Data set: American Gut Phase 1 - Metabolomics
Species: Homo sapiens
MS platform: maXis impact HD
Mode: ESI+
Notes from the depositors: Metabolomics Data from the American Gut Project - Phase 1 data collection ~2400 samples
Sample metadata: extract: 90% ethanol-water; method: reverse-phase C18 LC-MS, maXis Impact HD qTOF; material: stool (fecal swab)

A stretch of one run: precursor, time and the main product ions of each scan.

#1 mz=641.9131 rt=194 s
150.088,0.071;
202.121,0.087;
209.131,0.070;
235.143,0.065;
242.154,0.115;
255.162,0.238;
261.166,0.069;
268.171,0.100;
281.174,0.069;
287.172,0.077;
297.687,0.199;
310.697,0.250;
311.200,0.068;
323.703,0.196;
324.205,0.067;
335.224,0.153;
335.724,0.064;
336.708,0.073;
337.210,0.059;
366.229,0.134;
366.734,0.078;
377.748,0.347;
378.252,0.121;
378.755,0.059;
379.239,0.123;
379.738,0.143;
392.247,0.081;
392.750,0.063;
420.779,0.056;
434.773,0.093;
590.376,0.081;
632.911,1.000;
633.411,0.757;
633.911,0.265;
634.407,0.108;
641.914,0.440

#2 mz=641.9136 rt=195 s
124.077,0.071;
150.091,0.103;
164.106,0.071;
176.108,0.088;
202.124,0.096;
209.132,0.067;
242.152,0.122;
255.160,0.174;
261.161,0.074;
268.166,0.117;
281.178,0.076;
287.176,0.097;
297.686,0.249;
298.189,0.093;
310.697,0.277;
311.200,0.066;
323.702,0.149;
324.200,0.106;
335.224,0.149;
335.723,0.081;
336.711,0.128;
366.227,0.159;
366.732,0.076;
377.749,0.309;
378.250,0.202;
379.237,0.221;
379.737,0.096;
392.247,0.140;
420.272,0.077;
421.760,0.063;
434.774,0.078;
435.273,0.069;
632.910,1.000;
633.412,0.689;
633.910,0.282;
641.912,0.403

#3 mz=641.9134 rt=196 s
86.061,0.061;
150.094,0.076;
164.106,0.063;
176.108,0.167;
202.121,0.115;
235.145,0.088;
242.154,0.055;
255.162,0.258;
261.163,0.062;
268.171,0.108;
281.176,0.078;
287.175,0.070;
294.184,0.055;
297.688,0.157;
310.697,0.235;
323.702,0.234;
324.205,0.084;
335.219,0.103;
335.721,0.064;
336.712,0.083;
353.224,0.054;
366.227,0.150;
366.734,0.059;
377.752,0.287;
378.250,0.207;
379.235,0.193;
379.742,0.085;
380.237,0.068;
392.244,0.153;
434.771,0.056;
435.283,0.054;
590.387,0.095;
632.909,1.000;
633.409,0.865;
633.913,0.278;
641.914,0.484

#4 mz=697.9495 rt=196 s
176.109,0.183;
190.124,0.133;
202.123,0.122;
209.130,0.130;
235.146,0.123;
242.155,0.182;
255.161,0.460;
261.162,0.174;
268.168,0.235;
281.178,0.148;
287.177,0.109;
297.689,0.295;
298.191,0.183;
310.694,0.375;
311.197,0.232;
313.193,0.106;
323.703,0.240;
336.711,0.157;
366.228,0.336;
366.739,0.112;
379.238,0.496;
379.737,0.175;
390.760,0.339;
392.244,0.150;
392.744,0.105;
421.766,0.115;
433.283,0.469;
433.786,0.214;
434.285,0.171;
434.771,0.205;
435.268,0.116;
447.778,0.166;
688.443,0.896;
688.943,1.000;
689.443,0.431;
697.948,0.743

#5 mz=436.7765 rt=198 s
80.054,0.056;
87.044,0.045;
89.059,0.755;
102.067,0.088;
103.039,0.048;
107.070,0.028;
111.072,0.028;
124.081,0.096;
131.068,0.040;
133.086,1.000;
134.089,0.049;
144.078,0.056;
146.094,0.055;
155.099,0.285;
164.106,0.028;
166.092,0.060;
175.097,0.058;
177.113,0.747;
188.102,0.040;
199.126,0.254;
210.115,0.027;
219.122,0.030;
221.139,0.426;
232.132,0.037;
239.150,0.048;
243.153,0.167;
265.165,0.132;
283.172,0.032;
309.193,0.060;
327.198,0.031;
353.217,0.025;
428.265,0.191;
428.764,0.085;
435.220,0.052;
436.775,0.045

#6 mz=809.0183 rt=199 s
176.108,0.157;
235.143,0.116;
242.153,0.241;
255.160,0.266;
268.171,0.219;
281.174,0.143;
310.697,0.259;
311.194,0.158;
313.195,0.183;
323.704,0.239;
336.711,0.212;
353.219,0.139;
366.227,0.269;
379.237,0.364;
379.736,0.111;
408.755,0.153;
421.761,0.307;
422.262,0.152;
434.769,0.340;
435.271,0.125;
448.282,0.107;
459.303,0.176;
477.294,0.210;
490.303,0.198;
490.807,0.111;
501.826,0.340;
502.327,0.240;
502.828,0.103;
503.315,0.210;
503.811,0.117;
544.856,0.121;
799.512,0.666;
800.013,0.461;
800.510,0.274;
801.019,0.105;
809.022,1.000

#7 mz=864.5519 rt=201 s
150.093,0.142;
176.106,0.217;
209.128,0.162;
235.146,0.123;
255.164,0.426;
261.159,0.204;
268.166,0.208;
287.177,0.238;
295.190,0.124;
297.687,0.131;
310.694,0.408;
311.198,0.264;
323.701,0.224;
346.213,0.137;
366.229,0.222;
366.732,0.210;
379.237,0.291;
408.761,0.141;
421.769,0.127;
447.777,0.257;
464.290,0.152;
490.814,0.140;
503.309,0.187;
514.835,0.255;
516.834,0.139;
546.351,0.140;
557.360,0.283;
557.861,0.216;
559.350,0.129;
571.858,0.152;
614.381,0.126;
855.047,0.726;
855.545,0.443;
856.048,0.453;
856.552,0.179;
864.553,1.000

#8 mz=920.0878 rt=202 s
89.062,0.152;
133.085,0.197;
150.094,0.110;
164.108,0.149;
176.104,0.120;
235.143,0.149;
242.156,0.101;
255.163,0.263;
261.162,0.112;
287.173,0.113;
297.688,0.171;
310.693,0.286;
311.192,0.125;
323.700,0.137;
353.231,0.124;
379.239,0.145;
392.245,0.272;
434.768,0.116;
435.270,0.125;
490.306,0.124;
503.306,0.102;
507.321,0.114;
546.339,0.130;
558.844,0.103;
570.362,0.154;
614.389,0.108;
677.982,0.114;
868.069,0.113;
910.579,0.281;
911.082,0.388;
911.590,0.200;
916.568,0.525;
917.574,0.365;
918.563,0.112;
918.581,0.117;
920.092,1.000

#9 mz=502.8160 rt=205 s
80.053,0.066;
87.043,0.076;
89.059,0.816;
90.063,0.032;
102.070,0.093;
107.069,0.036;
124.082,0.090;
131.071,0.036;
133.086,1.000;
134.089,0.076;
144.078,0.099;
155.099,0.145;
166.091,0.086;
175.099,0.050;
177.113,0.530;
188.104,0.101;
199.126,0.248;
210.113,0.033;
221.140,0.443;
232.128,0.062;
243.152,0.123;
265.166,0.162;
283.171,0.047;
309.192,0.057;
327.203,0.039;
353.211,0.037;
397.245,0.040;
441.261,0.031;
494.300,0.093;
494.804,0.054;
501.262,0.072;
502.818,0.065

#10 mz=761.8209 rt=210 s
131.085,0.209;
138.091,0.198;
150.090,0.206;
176.111,0.183;
255.162,0.384;
268.162,0.209;
297.690,0.281;
310.699,0.381;
337.215,0.219;
364.228,0.430;
401.259,0.240;
421.270,0.178;
429.937,0.399;
438.285,0.387;
438.949,0.170;
475.299,0.345;
475.973,0.173;
486.314,0.229;
490.307,0.224;
503.981,0.178;
521.320,0.178;
529.334,0.170;
549.695,0.237;
557.018,0.299;
557.366,0.253;
557.703,0.204;
558.004,0.224;
558.699,0.180;
751.948,0.281;
755.478,0.536;
755.812,0.987;
756.150,1.000;
756.490,0.667;
756.819,0.338;
757.174,0.180;
761.825,0.822

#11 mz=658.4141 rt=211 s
87.045,0.098;
89.060,0.551;
113.062,0.092;
133.086,1.000;
166.088,0.100;
175.100,0.098;
177.114,0.699;
182.080,0.096;
239.148,0.102;
327.205,0.114;
336.692,0.092;
346.890,0.092;
349.185,0.087;
383.723,0.094;
393.220,0.108;
411.173,0.094;
424.250,0.096;
437.234,0.098;
445.268,0.118;
481.266,0.089;
523.273,0.104;
525.286,0.116;
569.312,0.179;
581.310,0.141;
641.390,0.249;
641.892,0.189;
649.903,0.878;
650.409,0.694;
650.906,0.349;
651.404,0.175;
652.379,0.268;
652.879,0.245;
653.370,0.092;
655.308,0.096;
655.376,0.089;
656.320,0.098

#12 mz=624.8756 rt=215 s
89.060,0.090;
133.087,0.129;
177.113,0.066;
193.050,0.050;
221.140,0.022;
237.077,0.036;
245.937,0.029;
246.921,0.028;
247.934,0.025;
289.944,0.020;
331.952,0.026;
393.974,0.029;
413.976,0.025;
455.987,0.032;
475.992,0.026;
477.986,0.032;
540.004,0.083;
558.014,0.034;
612.878,0.038;
613.381,0.052;
615.358,0.046;
621.398,0.044;
621.897,0.062;
622.029,1.000;
622.400,0.024;
623.032,0.198;
623.336,0.022;
624.879,0.033

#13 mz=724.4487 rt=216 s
86.061,0.127;
87.047,0.149;
89.060,0.550;
133.085,0.793;
134.089,0.202;
177.111,0.301;
222.140,0.130;
235.145,0.130;
263.148,0.133;
274.200,0.119;
364.234,0.157;
379.237,0.204;
430.275,0.204;
433.252,0.119;
437.236,0.130;
456.107,0.127;
459.285,0.124;
467.776,0.144;
475.296,0.180;
483.962,0.116;
512.657,0.124;
512.978,0.110;
548.688,0.149;
549.016,0.188;
558.674,0.119;
669.359,0.116;
715.941,0.906;
716.447,0.343;
716.938,0.130;
717.442,0.196;
718.412,0.229;
718.458,0.174;
718.801,0.260;
719.127,0.354;
719.457,0.196;
724.455,1.000

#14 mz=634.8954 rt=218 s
80.054,0.051;
87.043,0.104;
89.060,0.992;
102.068,0.087;
124.082,0.078;
133.086,1.000;
134.087,0.101;
155.099,0.091;
166.090,0.060;
177.113,0.518;
178.116,0.105;
188.105,0.130;
199.128,0.224;
210.117,0.079;
221.137,0.219;
230.156,0.061;
232.137,0.139;
235.124,0.066;
243.150,0.099;
265.165,0.097;
274.177,0.088;
276.158,0.059;
277.108,0.053;
287.177,0.054;
295.691,0.059;
309.184,0.057;
317.711,0.127;
327.210,0.076;
339.195,0.054;
415.248,0.052;
604.361,0.066;
623.342,0.052;
626.385,0.068;
631.860,0.095;
633.341,0.132;
634.889,0.199

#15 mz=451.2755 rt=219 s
80.054,0.124;
89.059,1.000;
102.066,0.146;
124.081,0.207;
131.075,0.108;
133.085,0.787;
144.077,0.564;
155.101,0.182;
163.030,0.102;
166.093,0.176;
167.091,0.158;
175.092,0.098;
177.113,0.694;
188.105,0.427;
199.125,0.212;
207.055,0.108;
210.113,0.170;
221.138,0.260;
227.101,0.139;
232.131,0.153;
233.077,0.124;
243.153,0.231;
265.156,0.096;
276.157,0.117;
277.094,0.093;
283.174,0.162;
284.138,0.102;
307.164,0.112;
430.334,0.866;
431.338,0.544;
435.218,0.191;
437.241,0.093;
448.341,0.120;
449.343,0.203

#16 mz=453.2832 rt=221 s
80.054,0.167;
87.046,0.200;
89.060,0.851;
90.062,0.156;
102.069,0.448;
111.071,0.092;
117.089,0.118;
123.988,0.097;
124.080,0.200;
131.044,0.079;
131.069,0.167;
133.086,1.000;
134.092,0.086;
142.091,0.169;
146.095,0.165;
155.096,0.329;
166.092,0.085;
168.106,0.142;
177.113,0.715;
188.095,0.129;
196.085,0.125;
199.127,0.342;
221.139,0.198;
281.179,0.086;
286.173,0.092;
287.690,0.096;
289.126,0.081;
309.196,0.134;
327.200,0.103;
405.217,0.099;
432.284,0.154;
433.200,0.154;
437.228,0.092;
450.703,0.129;
451.239,0.081;
451.282,0.079

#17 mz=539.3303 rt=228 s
80.055,0.092;
87.043,0.074;
89.060,0.746;
102.067,0.088;
124.082,0.162;
131.067,0.060;
133.086,1.000;
137.064,0.054;
144.078,0.074;
146.093,0.210;
155.098,0.179;
166.091,0.158;
168.104,0.096;
177.111,0.601;
178.113,0.074;
179.106,0.070;
188.106,0.172;
199.129,0.117;
210.116,0.144;
215.128,0.121;
221.139,0.345;
232.133,0.184;
243.152,0.175;
254.143,0.179;
265.168,0.177;
295.692,0.057;
309.194,0.075;
320.184,0.069;
481.256,0.056;
485.284,0.074;
526.330,0.098;
532.008,0.100;
533.013,0.056;
533.649,0.096;
535.300,0.082;
539.337,0.085

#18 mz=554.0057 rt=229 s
87.045,0.106;
89.060,0.693;
102.070,0.103;
124.080,0.068;
133.087,1.000;
137.065,0.074;
144.077,0.254;
155.101,0.277;
166.092,0.099;
175.085,0.075;
177.113,0.565;
178.122,0.062;
188.104,0.173;
199.130,0.176;
210.116,0.112;
221.139,0.319;
232.131,0.158;
243.153,0.065;
254.146,0.068;
265.164,0.232;
276.155,0.102;
279.820,0.068;
293.176,0.083;
295.695,0.079;
298.169,0.158;
300.185,0.067;
331.172,0.068;
541.336,0.150;
546.684,0.194;
547.010,0.086;
547.367,0.077;
548.333,0.189;
548.673,0.076;
548.987,0.072;
552.393,0.067;
554.001,0.073

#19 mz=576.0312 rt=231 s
87.045,0.101;
89.059,1.000;
102.069,0.093;
117.086,0.075;
124.084,0.061;
131.089,0.067;
133.086,0.971;
134.093,0.077;
144.077,0.104;
146.092,0.088;
155.050,0.126;
155.099,0.359;
166.089,0.117;
175.099,0.085;
177.112,0.727;
188.107,0.251;
199.127,0.214;
208.132,0.069;
221.139,0.165;
232.135,0.126;
233.792,0.062;
243.155,0.113;
254.143,0.073;
261.133,0.078;
265.164,0.109;
271.130,0.085;
283.180,0.107;
287.181,0.065;
298.688,0.072;
300.194,0.094;
375.196,0.064;
393.209,0.075;
397.244,0.123;
530.300,0.088;
563.000,0.064;
568.665,0.067

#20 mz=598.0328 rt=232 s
87.046,0.119;
89.059,0.606;
123.849,0.113;
133.087,1.000;
134.097,0.108;
144.077,0.225;
155.100,0.216;
164.100,0.136;
166.090,0.186;
177.113,0.528;
188.104,0.253;
199.128,0.156;
215.129,0.082;
221.139,0.216;
232.125,0.173;
265.169,0.221;
283.171,0.106;
296.184,0.175;
298.173,0.123;
317.708,0.132;
349.175,0.106;
349.892,0.134;
351.179,0.089;
353.214,0.160;
368.192,0.091;
373.236,0.089;
485.286,0.128;
525.299,0.084;
585.042,0.091;
590.554,0.141;
591.908,0.123;
592.342,0.100;
592.704,0.145;
593.028,0.132;
595.314,0.106;
598.025,0.182

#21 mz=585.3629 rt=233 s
80.053,0.089;
87.042,0.219;
89.060,0.485;
115.077,0.107;
128.048,0.097;
131.070,0.135;
133.086,1.000;
146.105,0.102;
155.098,0.189;
166.089,0.226;
175.089,0.076;
177.116,0.534;
178.117,0.076;
188.105,0.106;
190.112,0.089;
196.088,0.089;
210.118,0.133;
221.141,0.244;
236.128,0.089;
243.147,0.097;
258.808,0.104;
265.166,0.098;
270.848,0.080;
276.154,0.082;
309.192,0.100;
320.182,0.078;
327.206,0.089;
336.865,0.082;
395.126,0.087;
433.113,0.080;
454.004,0.080;
542.270,0.087;
571.021,0.082;
582.368,0.140;
583.246,0.107;
583.342,0.148

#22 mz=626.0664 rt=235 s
87.047,0.028;
89.059,0.098;
102.068,0.041;
124.079,0.040;
125.990,0.023;
133.087,0.078;
144.077,0.025;
155.101,0.027;
177.112,0.057;
182.083,0.027;
199.125,0.038;
205.981,0.031;
227.932,0.022;
245.938,0.026;
247.934,0.049;
273.163,0.025;
285.947,0.027;
292.928,0.022;
293.186,0.031;
301.155,0.100;
302.159,0.026;
331.952,0.037;
393.969,0.032;
413.973,0.032;
476.984,0.026;
478.995,0.032;
540.006,0.041;
541.012,0.039;
558.011,0.023;
559.021,0.044;
622.032,0.165;
622.975,0.065;
623.031,1.000;
623.318,0.038;
624.032,0.176;
624.304,0.031

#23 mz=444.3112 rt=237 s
107.088,0.065;
128.070,0.151;
140.109,0.047;
145.098,0.054;
161.126,0.052;
162.139,0.119;
169.082,0.053;
208.127,0.049;
217.124,0.087;
219.208,0.049;
255.155,0.073;
271.201,0.071;
287.146,0.052;
287.204,0.053;
291.217,0.047;
301.160,0.053;
303.153,0.046;
305.146,0.091;
312.318,0.046;
317.163,0.049;
323.189,0.057;
335.242,0.065;
338.685,0.052;
352.250,0.183;
355.251,0.077;
389.727,0.052;
392.298,0.052;
401.139,0.046;
425.722,0.046;
427.298,0.052;
428.240,0.046;
428.313,0.765;
429.319,0.094;
430.326,0.121;
442.263,0.058;
444.313,1.000

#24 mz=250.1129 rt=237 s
131.075,0.059;
134.044,0.165;
135.077,0.049;
147.118,0.053;
149.059,0.057;
152.041,0.051;
157.102,0.051;
167.026,0.039;
167.078,0.055;
182.050,0.725;
183.053,0.055;
184.050,0.049;
190.168,0.043;
222.112,0.057;
224.117,0.059;
237.086,0.053;
250.115,1.000

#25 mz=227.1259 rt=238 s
100.084,0.082;
116.047,0.084;
121.103,0.120;
123.114,0.082;
149.097,0.204;
149.121,0.052;
150.093,0.087;
152.044,0.060;
153.095,0.144;
155.069,0.057;
167.107,0.065;
168.143,0.071;
170.078,0.057;
171.083,0.090;
172.053,0.043;
181.094,0.057;
185.123,0.071;
187.001,0.057;
210.221,0.060;
217.928,0.046;
218.085,0.109;
224.024,0.079;
227.125,1.000

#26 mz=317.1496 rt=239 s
80.057,0.076;
105.033,0.074;
133.066,0.139;
135.113,0.076;
152.074,0.110;
159.065,0.078;
159.087,0.090;
173.093,0.108;
185.080,0.101;
189.110,0.110;
199.088,0.260;
201.138,0.211;
202.123,0.132;
211.072,0.074;
211.130,0.099;
212.102,0.076;
212.203,0.776;
213.104,0.101;
214.118,0.152;
215.120,0.081;
215.162,0.074;
229.136,1.000;
255.151,0.123;
255.224,0.076;
257.126,0.964;
258.136,0.130;
260.081,0.112;
261.161,0.078;
263.167,0.121;
271.147,0.401;
280.247,0.078;
289.156,0.525;
290.156,0.258;
299.141,0.541;
300.151,0.101;
317.152,0.735

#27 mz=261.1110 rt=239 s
79.023,0.053;
81.070,0.042;
113.131,0.048;
131.049,0.034;
139.114,0.052;
151.050,0.049;
152.058,0.040;
155.143,0.041;
166.049,0.025;
170.098,0.031;
183.034,0.026;
183.138,0.034;
185.010,0.037;
185.186,0.034;
194.102,0.047;
201.052,0.041;
201.124,0.040;
207.115,0.038;
213.975,0.051;
218.162,0.041;
223.118,0.034;
244.170,0.027;
257.122,0.058;
261.112,1.000

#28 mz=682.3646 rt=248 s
97.045,0.158;
133.086,0.167;
163.040,0.405;
177.111,0.289;
187.111,0.096;
194.051,0.106;
202.212,0.167;
207.066,1.000;
208.068,0.167;
251.092,0.174;
255.161,0.170;
259.085,0.122;
277.152,0.113;
287.202,0.100;
295.081,0.119;
295.137,0.116;
322.206,0.106;
347.239,0.109;
354.163,0.106;
376.218,0.103;
376.259,0.096;
381.162,0.103;
410.341,0.096;
413.175,0.106;
433.034,0.135;
505.305,0.106;
511.561,0.122;
512.132,0.100;
559.313,0.100;
575.233,0.154;
623.220,0.109;
665.341,0.556;
666.258,0.100;
670.463,0.100;
679.168,0.116;
682.366,0.537

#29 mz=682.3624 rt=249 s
89.056,0.227;
121.104,0.118;
127.037,0.102;
133.087,0.105;
143.076,0.096;
163.042,0.109;
163.074,0.099;
194.108,0.105;
200.043,0.096;
203.076,0.102;
205.147,0.105;
207.038,0.102;
207.066,1.000;
208.066,0.211;
215.148,0.147;
221.154,0.141;
222.151,0.093;
231.155,0.096;
243.107,0.099;
270.795,0.102;
300.698,0.102;
354.240,0.121;
367.012,0.141;
378.102,0.115;
389.022,0.102;
419.225,0.125;
492.249,0.099;
516.021,0.096;
532.928,0.099;
545.083,0.099;
558.267,0.109;
579.112,0.099;
665.339,0.198;
679.270,0.201;
680.346,0.096;
682.369,0.364

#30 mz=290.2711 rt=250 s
88.074,0.058;
95.088,0.046;
99.080,0.157;
105.047,0.092;
117.053,0.050;
124.088,0.060;
149.028,0.048;
150.116,0.069;
151.107,0.056;
163.078,0.040;
167.032,0.048;
171.045,0.052;
174.963,0.044;
178.058,0.060;
189.165,0.048;
212.140,0.033;
212.161,0.060;
228.236,0.374;
228.982,0.035;
229.098,0.050;
239.171,0.060;
250.108,0.038;
259.015,0.054;
269.205,0.071;
271.156,0.036;
272.254,0.081;
274.217,0.050;
278.029,0.061;
290.270,1.000

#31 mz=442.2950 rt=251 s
116.108,0.086;
124.078,0.036;
125.098,0.036;
143.110,0.044;
145.027,0.029;
145.107,0.028;
165.065,0.029;
177.054,0.255;
177.129,0.030;
178.126,0.028;
183.120,0.038;
187.107,0.028;
193.047,0.037;
199.112,0.029;
200.113,0.046;
212.131,0.030;
229.140,0.039;
231.185,0.035;
254.166,0.032;
271.115,0.045;
273.150,0.038;
277.155,0.032;
314.162,0.035;
321.227,0.063;
333.218,0.040;
334.249,0.029;
350.226,0.083;
406.265,0.032;
406.500,0.033;
412.287,0.126;
422.161,0.042;
431.152,0.031;
432.026,0.034;
439.186,0.034;
440.275,0.105;
442.297,1.000

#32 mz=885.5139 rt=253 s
270.144,0.050;
317.192,0.045;
343.166,0.359;
360.687,0.046;
376.205,0.048;
394.217,0.061;
419.514,0.051;
435.331,0.051;
455.288,0.056;
455.346,0.046;
467.311,0.047;
493.156,0.053;
502.290,0.093;
508.252,0.078;
509.253,0.066;
510.256,0.169;
518.347,0.047;
561.313,0.146;
568.843,0.048;
633.329,0.072;
635.342,0.309;
636.352,0.178;
686.395,0.045;
751.914,0.050;
759.051,0.050;
760.428,0.477;
761.438,0.118;
762.437,0.048;
766.756,0.047;
807.472,0.057;
881.474,0.082;
882.251,0.047;
882.489,0.067;
883.096,0.076;
883.500,0.491;
885.514,1.000

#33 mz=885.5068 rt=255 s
181.094,0.049;
250.161,0.042;
277.092,0.049;
283.149,0.076;
297.147,0.049;
332.192,0.039;
343.165,0.225;
437.228,0.046;
450.501,0.038;
463.272,0.046;
468.256,0.060;
491.080,0.037;
501.278,0.049;
508.234,0.056;
509.250,0.072;
510.260,0.122;
525.305,0.044;
561.308,0.062;
562.308,0.049;
625.252,0.037;
633.349,0.040;
634.338,0.061;
635.350,0.189;
636.344,0.122;
703.775,0.043;
754.780,0.040;
759.441,0.121;
760.425,0.227;
761.434,0.205;
762.442,0.049;
811.879,0.042;
855.524,0.036;
881.474,0.075;
882.492,0.077;
883.498,0.653;
885.513,1.000

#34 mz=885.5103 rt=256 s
126.091,0.064;
211.127,0.060;
265.070,0.049;
319.211,0.060;
343.162,0.084;
344.175,0.049;
433.219,0.049;
436.218,0.052;
468.257,0.090;
479.245,0.063;
480.338,0.048;
480.805,0.049;
508.249,0.080;
509.259,0.087;
510.267,0.196;
513.281,0.051;
517.328,0.054;
562.299,0.055;
587.229,0.048;
633.331,0.148;
634.322,0.065;
635.340,0.445;
636.343,0.138;
685.231,0.053;
743.398,0.057;
759.447,0.054;
760.427,0.263;
761.404,0.054;
761.449,0.048;
764.653,0.052;
881.476,0.122;
882.452,0.073;
883.017,0.048;
883.403,0.071;
883.498,0.506;
885.508,1.000

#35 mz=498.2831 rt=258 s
142.024,0.067;
175.117,0.023;
199.153,0.024;
269.195,0.014;
288.081,0.015;
325.253,0.055;
326.259,0.038;
327.239,0.016;
355.211,0.014;
393.246,0.046;
411.250,0.016;
412.247,0.027;
424.256,0.018;
424.807,0.015;
425.241,0.024;
429.303,0.016;
441.313,0.015;
452.246,0.018;
459.357,0.015;
462.283,0.016;
463.268,0.016;
467.229,0.014;
468.243,0.021;
477.310,0.015;
477.927,0.018;
479.347,0.025;
480.276,0.091;
481.270,0.035;
482.286,0.040;
485.243,0.016;
486.240,0.020;
495.201,0.019;
495.281,0.053;
495.786,0.023;
496.277,0.096;
498.279,1.000

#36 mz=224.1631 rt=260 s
105.045,1.000;
107.078,0.567;
159.114,0.865;
172.950,0.892;
205.106,0.784

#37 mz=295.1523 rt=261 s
83.010,0.062;
84.081,0.058;
86.097,0.042;
91.056,0.040;
95.083,0.042;
109.103,0.049;
119.089,0.049;
125.064,0.040;
157.101,0.049;
175.107,0.098;
175.148,0.029;
183.208,0.051;
193.140,0.056;
196.852,0.031;
201.067,0.042;
217.162,0.036;
235.137,0.102;
236.125,0.040;
243.136,0.062;
244.134,0.044;
260.181,0.058;
277.148,0.051;
279.208,0.054;
285.294,0.053;
291.108,0.062;
293.145,0.080;
293.211,0.036;
295.152,1.000

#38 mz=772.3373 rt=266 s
91.052,0.035;
118.085,0.034;
119.085,0.037;
131.052,0.031;
133.088,0.072;
149.023,0.045;
167.889,0.033;
178.119,0.048;
193.050,0.324;
194.053,0.044;
201.083,0.037;
221.144,0.033;
281.100,0.033;
320.329,0.033;
349.185,0.074;
353.211,0.032;
359.079,0.098;
367.173,0.039;
385.090,1.000;
386.094,0.140;
429.122,0.159;
467.662,0.039;
508.882,0.034;
527.088,0.034;
528.959,0.036;
609.014,0.038;
630.069,0.043;
737.025,0.036;
755.241,0.034;
755.314,0.194;
756.314,0.093;
757.326,0.043;
768.455,0.032;
769.435,0.041;
770.463,0.040;
772.340,0.585

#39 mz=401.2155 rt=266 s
107.085,0.021;
231.084,0.111;
398.344,0.308;
399.215,0.031;
399.260,0.021;
399.346,1.000;
401.214,0.610

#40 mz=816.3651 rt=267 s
89.059,0.102;
133.089,0.112;
155.075,0.055;
175.109,0.072;
193.050,0.307;
237.081,0.109;
281.107,0.112;
324.174,0.048;
325.126,0.055;
341.074,0.121;
359.076,0.117;
385.095,1.000;
386.098,0.246;
387.093,0.101;
387.324,0.050;
397.310,0.048;
412.234,0.059;
429.116,0.395;
430.108,0.077;
437.299,0.059;
473.136,0.048;
474.155,0.058;
513.312,0.045;
514.241,0.049;
515.199,0.044;
517.162,0.138;
519.226,0.177;
534.285,0.054;
557.917,0.049;
582.253,0.063;
762.224,0.103;
799.329,0.155;
800.318,0.064;
800.372,0.060;
813.440,0.059;
816.373,0.676
